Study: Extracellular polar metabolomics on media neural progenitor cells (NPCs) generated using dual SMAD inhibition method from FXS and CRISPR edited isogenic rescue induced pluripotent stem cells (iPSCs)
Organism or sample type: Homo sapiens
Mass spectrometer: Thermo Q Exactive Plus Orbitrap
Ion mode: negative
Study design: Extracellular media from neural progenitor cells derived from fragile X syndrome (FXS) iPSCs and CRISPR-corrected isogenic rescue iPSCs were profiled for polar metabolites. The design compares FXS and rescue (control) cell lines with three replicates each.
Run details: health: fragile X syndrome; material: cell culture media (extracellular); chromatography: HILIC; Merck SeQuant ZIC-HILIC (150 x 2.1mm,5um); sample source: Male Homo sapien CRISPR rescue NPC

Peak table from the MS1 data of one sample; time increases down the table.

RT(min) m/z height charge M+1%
7.11 221.012 6.1e4 - -
7.12 386.973 1.7e5 1 20
7.12 464.950 5.7e4 1 21
7.13 287.052 9.4e4 - -
7.13 172.969 7.3e4 - -
7.13 272.078 5.7e4 - -
7.16 115.002 4.5e5 - -
7.16 200.056 4.1e5 - -
7.16 148.990 1.3e5 - -
7.16 338.004 1.3e5 - -
7.16 109.028 1.0e5 - -
7.16 136.039 8.3e4 - -
7.16 154.050 8.1e4 - -
7.16 136.998 7.3e4 - -
7.16 108.995 5.9e4 - -
7.18 164.038 5.6e5 - -
7.18 194.939 3.1e5 - -
7.18 167.020 1.1e5 - -
7.18 74.992 1.1e5 - -
7.18 103.002 1.1e5 - -
7.18 171.102 1.0e5 - -
7.18 134.972 1.0e5 - -
7.18 136.990 8.3e4 - -
7.18 157.086 7.9e4 - -
7.18 78.973 6.6e4 - -
7.18 417.155 6.4e4 - -
7.18 174.022 5.8e4 - -
7.21 91.029 7.1e5 - -
7.21 133.051 5.0e5 - -
7.21 123.901 1.2e5 - -
7.21 135.066 1.1e5 - -
7.21 211.073 1.1e5 - -
7.21 191.093 8.8e4 - -
7.21 141.066 7.0e4 - -
7.21 234.932 6.9e4 - -
7.21 219.088 5.9e4 - -
7.21 217.072 5.8e4 - -
7.23 80.964 6.8e5 - -
7.23 94.983 1.6e5 - -
7.23 204.089 7.4e4 - -
7.23 154.959 5.7e4 - -
7.23 338.085 1.4e5 - -
7.25 141.018 3.9e5 - -
7.25 346.879 1.1e5 - -
7.25 245.114 1.0e5 - -
7.25 258.982 8.0e4 - -
7.25 154.086 6.9e4 - -
7.25 142.916 6.3e4 - -
7.28 133.051 4.1e5 - -
7.28 297.823 1.1e5 - -
7.28 221.842 8.6e4 - -
7.28 230.916 6.9e4 - -
7.28 117.055 6.0e4 - -
7.28 257.819 4.1e5 - -
7.28 255.822 3.6e5 - -
7.28 259.816 1.2e5 - -
7.28 260.980 8.3e4 - -
7.28 299.820 7.2e4 - -
7.28 315.834 5.9e4 - -
7.30 167.836 1.4e5 - -
7.30 146.054 7.4e4 - -
7.30 410.837 6.6e4 1 19
7.30 408.839 5.9e4 1 21
7.31 330.862 2.6e5 1 14
7.33 172.829 1.1e5 - -
7.33 162.077 8.4e4 - -
7.35 254.882 6.7e5 - -
7.35 252.884 6.0e5 - -
7.35 169.833 2.0e5 - -
7.35 170.832 1.6e5 - -
7.35 201.801 1.5e5 - -
7.35 171.831 1.1e5 - -
7.35 168.835 1.1e5 - -
7.35 253.884 7.9e4 - -
7.35 311.045 7.8e4 - -
7.35 255.882 7.0e4 - -
7.35 141.055 6.4e4 - -
7.35 328.169 1.9e5 1 18
7.37 203.056 4.1e5 - -
7.37 253.086 2.4e5 - -
7.37 167.836 1.7e5 - -
7.37 210.938 1.6e5 - -
7.37 130.956 1.4e5 - -
7.37 163.024 8.6e4 - -
7.37 236.105 8.4e4 - -
7.37 417.180 8.1e4 - -
7.37 143.070 7.9e4 - -
7.37 182.824 7.5e4 - -
7.37 269.014 6.4e4 - -
7.37 132.953 6.4e4 - -
7.37 142.040 6.3e4 - -
7.37 218.033 5.7e4 - -
7.38 293.176 3.7e5 1 18
7.38 239.003 2.1e5 - -
7.40 211.931 5.4e5 1 15
7.40 91.029 5.0e5 - -
7.40 262.996 3.2e5 - -
7.40 212.928 3.1e5 - -
7.40 260.998 2.9e5 - -
7.40 144.868 2.4e5 - -
7.40 170.023 2.1e5 - -
7.40 155.910 1.5e5 - -
7.40 157.907 1.4e5 - -
7.40 174.040 1.4e5 - -
7.40 230.904 1.4e5 - -
7.40 135.894 8.2e4 - -
7.40 218.104 6.6e4 - -
7.42 163.839 4.3e5 - -
7.42 166.834 2.9e5 - -
7.42 136.876 2.4e5 - -
7.42 259.921 1.7e5 1 25
7.42 168.831 1.6e5 - -
7.42 315.905 8.4e4 - -
7.42 257.939 8.2e4 - -
7.42 232.901 7.7e4 - -
7.42 316.981 7.1e4 - -
7.42 112.922 6.6e4 - -
7.42 139.039 6.3e4 - -
7.42 254.067 5.8e4 - -
7.43 336.899 5.3e5 1 25
7.43 311.912 2.4e5 - -
7.43 335.902 1.4e5 - -
7.44 314.906 4.8e5 - -
7.44 165.836 4.0e5 - -
7.44 138.874 2.8e5 - -
7.44 136.862 2.4e5 - -
7.44 187.072 1.0e5 - -
7.44 188.067 9.4e4 - -
7.44 295.097 6.1e4 - -
7.45 252.942 7.2e4 - -
7.47 363.023 7.0e5 - -
7.47 313.909 2.7e5 - -
7.47 289.909 2.4e5 - -
7.47 362.027 2.0e5 - -
7.47 371.137 1.9e5 1 18
7.47 277.931 1.6e5 - -
7.47 150.030 1.2e5 - -
7.47 150.886 1.1e5 - -
7.47 396.865 8.9e4 - -
7.47 110.925 7.7e4 - -
7.47 326.092 7.0e4 - -
7.47 370.140 6.4e4 - -
7.47 276.932 5.8e5 - -
7.47 286.048 2.0e5 - -
7.47 301.099 7.0e4 - -
7.49 145.061 4.1e5 - -
7.49 134.882 3.9e5 - -
7.49 377.086 3.5e5 - -
7.49 96.921 3.4e5 - -
7.49 407.902 3.2e5 - -
7.49 329.923 2.5e5 - -
7.49 267.035 2.2e5 - -
7.49 275.935 2.1e5 - -
7.49 196.064 1.8e5 - -
7.49 408.899 1.8e5 1 20
7.49 78.958 1.5e5 - -
7.49 196.975 1.4e5 - -
7.49 295.050 1.2e5 - -
7.49 260.918 1.1e5 - -
7.49 197.957 1.0e5 - -
7.49 371.009 1.0e5 - -
7.49 156.042 9.9e4 - -
7.49 266.804 7.4e4 - -
7.49 389.019 7.1e4 - -
7.50 290.906 1.5e5 - -
7.50 295.026 1.3e5 - -
7.50 510.876 1.2e5 1 29
7.50 278.929 6.4e4 - -
7.52 246.057 6.6e5 - -
7.52 144.869 5.6e5 - -
7.52 257.925 2.5e5 - -
7.52 197.022 2.2e5 - -
7.52 484.880 1.3e5 1 28
7.52 223.028 1.1e5 - -
7.52 364.024 1.0e5 - -
7.52 379.136 1.0e5 - -
7.52 249.024 9.3e4 - -
7.52 269.901 8.0e4 - -
7.52 388.892 7.6e4 1 20
7.52 165.066 5.8e4 - -
7.52 442.867 9.7e4 - -
7.54 146.866 6.7e5 - -
7.54 364.889 6.6e5 1 19
7.54 292.892 5.2e5 - -
7.54 234.921 5.1e5 - -
7.54 198.954 4.1e5 - -
7.54 346.891 3.7e5 - -
7.54 370.869 3.3e5 1 27
7.54 268.902 3.2e5 - -
7.54 304.063 2.9e5 - -
7.54 207.068 2.8e5 - -
7.54 248.054 2.5e5 - -
7.54 148.863 2.1e5 - -
7.54 311.902 1.5e5 - -
7.54 346.879 1.4e5 1 16
7.54 441.000 1.3e5 - -
7.54 152.883 1.2e5 - -
7.54 379.083 1.1e5 - -
7.54 268.801 1.1e5 - -
7.54 130.035 1.1e5 - -
7.54 312.899 1.0e5 1 13
7.54 293.891 1.0e5 - -
7.54 303.070 9.3e4 - -
7.54 199.018 9.2e4 - -
7.54 187.097 9.0e4 - -
7.54 297.023 6.6e4 - -
7.54 266.039 5.9e4 - -
7.54 348.888 1.3e5 1 16
7.54 430.836 9.3e4 1 33
7.54 294.888 6.5e4 - -
7.56 133.050 7.2e5 - -
7.56 287.912 5.8e5 - -
7.56 82.945 2.7e5 - -
7.56 339.087 1.7e5 - -
7.56 270.899 1.3e5 - -
7.56 178.072 8.2e4 - -
7.56 270.798 8.0e4 - -
7.56 174.946 7.8e4 - -
7.56 339.032 7.4e4 - -
7.56 262.784 6.8e4 - -
7.56 271.057 6.5e4 - -
7.56 297.047 5.8e4 - -
7.57 236.077 8.1e4 - -
7.59 126.935 7.1e5 - -
7.59 129.031 4.6e5 - -
7.59 84.942 1.9e5 - -
7.59 250.093 1.8e5 - -
7.59 318.096 1.6e5 - -
7.59 183.067 1.5e5 - -
7.59 158.081 1.2e5 - -
7.59 158.071 1.1e5 - -
7.59 177.040 1.0e5 - -
7.59 103.002 9.8e4 - -
7.59 218.104 8.6e4 - -
7.59 269.116 7.5e4 - -
7.59 264.781 7.5e4 - -
7.59 155.045 7.1e4 - -
7.59 220.083 6.9e4 - -
7.59 264.100 6.8e4 - -
7.59 126.019 6.6e4 - -
7.59 320.093 6.2e4 - -
7.59 473.095 7.1e4 - -
7.61 319.007 7.2e5 1 17
7.61 92.024 6.6e5 - -
7.61 91.029 6.3e5 - -
7.61 122.035 5.8e5 - -
7.61 112.984 5.7e5 - -
7.61 136.051 5.5e5 - -
7.61 175.062 4.7e5 - -
7.61 128.932 4.5e5 - -
7.61 107.043 4.2e5 - -
7.61 107.024 4.2e5 - -
7.61 82.040 3.7e5 - -
7.61 125.034 3.6e5 - -
7.61 108.019 3.4e5 - -
7.61 110.035 3.2e5 - -
7.61 146.035 2.8e5 - -
7.61 191.019 2.7e5 - -
7.61 105.018 2.7e5 - -
7.61 173.082 2.4e5 - -
7.61 166.061 2.1e5 - -
7.61 99.019 1.9e5 - -
7.61 114.018 1.8e5 - -
7.61 282.034 1.7e5 - -
7.61 138.066 1.7e5 - -
7.61 138.030 1.7e5 - -
7.61 318.010 1.6e5 - -
7.61 161.082 1.6e5 - -
7.61 96.008 1.5e5 - -
7.61 135.030 1.3e5 - -
7.61 140.034 1.3e5 - -
7.61 162.077 1.2e5 - -
7.61 138.019 1.2e5 - -
7.61 191.093 1.2e5 - -
7.61 97.039 1.2e5 - -
7.61 150.041 1.1e5 - -
7.61 113.034 1.1e5 - -
7.61 121.032 1.1e5 - -
7.61 279.039 9.7e4 - -
7.61 94.982 9.5e4 - -
7.61 118.003 9.3e4 - -
7.61 153.030 9.1e4 - -
7.61 157.086 7.9e4 - -
7.61 132.041 5.9e4 - -
7.64 160.060 3.9e5 - -
7.64 136.891 2.4e5 - -
7.64 167.836 1.8e5 - -
7.64 108.038 1.3e5 - -
7.64 137.023 1.2e5 - -
7.64 111.055 1.0e5 - -
7.64 131.044 9.5e4 - -
7.64 345.080 9.1e4 - -
7.64 167.057 7.6e4 - -
7.64 164.082 7.2e4 - -
7.64 215.056 6.8e4 - -
7.64 234.100 5.8e4 - -
7.64 368.125 1.9e5 - -
7.66 215.042 3.9e5 - -
7.66 94.976 1.5e5 - -
7.66 215.133 1.4e5 - -
7.66 103.998 9.7e4 - -
7.66 165.066 6.8e4 - -
7.68 95.012 2.8e5 - -
7.68 164.835 2.3e5 - -
7.71 233.043 1.4e5 - -
7.71 294.013 1.4e5 - -
7.71 166.050 1.1e5 - -
7.71 221.842 9.6e4 - -
7.71 157.030 9.0e4 - -
7.71 255.822 5.4e5 - -
7.71 257.819 5.2e5 - -
7.71 257.033 1.6e5 - -
7.71 256.989 6.6e4 - -
7.73 239.023 3.8e5 1 3
7.73 275.000 3.1e5 - -
7.73 259.816 2.2e5 - -
7.73 146.054 8.8e4 - -
7.73 94.949 7.2e4 - -
7.73 194.905 6.3e4 - -
7.73 372.985 5.9e4 - -
7.74 276.997 1.5e5 - -
7.74 303.921 7.8e4 - -
7.75 172.035 1.3e5 - -
7.75 180.033 1.2e5 - -
7.75 370.987 7.8e4 - -
7.75 235.040 5.7e4 - -
7.78 212.020 2.4e5 - -
7.78 94.003 1.2e5 - -
7.78 259.091 7.1e4 - -
7.78 221.067 6.7e4 - -
7.80 150.066 4.3e5 - -
7.80 215.046 1.9e5 - -
7.80 96.055 1.3e5 - -
7.80 134.071 1.0e5 - -
7.80 111.055 9.0e4 - -
7.80 157.086 8.9e4 - -
7.80 152.034 7.9e4 - -
7.80 140.045 6.3e4 - -
7.80 317.084 5.7e4 - -
7.80 355.117 5.6e4 - -
7.81 295.103 1.5e5 - -
7.83 105.045 7.1e5 - -
7.83 121.040 6.7e5 - -
7.83 211.076 5.7e5 - -
7.83 186.078 5.4e5 - -
7.83 172.062 4.8e5 - -
7.83 173.046 3.5e5 - -
7.83 160.051 3.5e5 - -
7.83 177.077 3.3e5 - -
7.83 146.071 3.3e5 - -
7.83 108.019 3.2e5 - -
7.83 210.078 3.1e5 - -
7.83 213.089 2.8e5 - -
7.83 135.055 2.6e5 - -
7.83 133.040 2.5e5 - -
7.83 154.054 2.4e5 - -
7.83 225.089 2.4e5 - -
7.83 185.082 2.3e5 - -
7.83 135.029 2.3e5 - -
7.83 228.089 2.3e5 1 7
7.83 158.046 2.3e5 - -
7.83 226.073 1.9e5 - -
7.83 123.019 1.9e5 - -
7.83 120.019 1.8e5 - -
7.83 133.059 1.8e5 - -
7.83 243.100 1.8e5 - -
7.83 158.071 1.7e5 - -
7.83 156.056 1.7e5 - -
7.83 230.105 1.7e5 - -
7.83 142.040 1.6e5 - -
7.83 229.084 1.5e5 - -
7.83 135.019 1.4e5 - -
7.83 239.105 1.4e5 - -
7.83 162.077 1.3e5 - -
7.83 164.082 1.3e5 - -
7.83 148.062 1.3e5 - -
7.83 292.016 1.2e5 - -
7.83 240.089 1.2e5 - -
7.83 267.100 1.1e5 - -
7.83 232.084 1.1e5 - -
7.83 203.056 1.0e5 - -
7.83 246.099 1.0e5 - -
7.83 404.057 1.0e5 1 12
7.83 217.072 9.8e4 - -
7.83 251.105 9.7e4 - -
7.83 227.068 8.4e4 - -
7.83 257.116 8.3e4 - -
7.83 188.093 8.3e4 - -
7.83 254.080 6.8e4 - -
7.83 265.084 6.6e4 - -
7.83 253.121 6.6e4 - -
7.83 373.129 6.5e4 - -
7.83 258.100 6.4e4 - -
7.83 236.094 6.2e4 - -
7.83 240.100 6.1e4 - -
7.83 279.100 5.9e4 - -
7.83 340.071 5.9e4 - -
7.83 394.092 1.3e5 - -
7.85 72.992 4.3e5 - -
7.85 353.090 2.8e5 1 20
